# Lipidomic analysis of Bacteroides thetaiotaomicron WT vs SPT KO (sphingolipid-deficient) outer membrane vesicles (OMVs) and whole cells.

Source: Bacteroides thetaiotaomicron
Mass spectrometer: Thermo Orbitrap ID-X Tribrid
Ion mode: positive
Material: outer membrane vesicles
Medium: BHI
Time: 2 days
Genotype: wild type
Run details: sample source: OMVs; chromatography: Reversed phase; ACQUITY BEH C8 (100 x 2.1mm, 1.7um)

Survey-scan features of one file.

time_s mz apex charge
475 574.504 6.4e4 -
475 793.969 6.1e4 -
475 388.223 5.8e4 -
475 799.489 2.6e5 1
475 541.429 1.9e5 1
475 717.987 1.8e5 -
475 1358.069 1.4e5 1
475 780.481 1.2e5 1
475 929.446 1.2e5 1
475 359.246 1.1e5 2
475 493.425 1.0e5 -
475 576.466 1.0e5 1
475 600.556 9.8e4 1
475 791.490 9.3e4 1
475 1070.750 9.1e4 2
475 545.418 9.0e4 1
475 754.488 8.9e4 2
475 1068.244 8.4e4 -
475 758.487 7.2e4 2
475 1049.771 6.9e4 -
475 965.418 6.9e4 -
475 951.402 6.9e4 -
475 957.419 6.7e4 1
475 1105.246 6.6e4 -
475 636.364 6.3e4 -
475 378.220 6.2e4 -
475 700.017 6.1e4 -
475 539.467 5.3e4 -
475 802.463 1.3e5 1
475 408.231 8.5e4 -
475 889.432 8.2e4 1
475 916.435 6.2e4 -
476 562.444 2.3e5 -
476 562.481 1.2e5 1
476 864.433 5.9e4 -
476 659.287 5.1e4 -
476 590.512 1.6e5 1
476 932.515 1.1e5 1
476 882.615 8.8e4 -
477 848.563 3.8e5 1
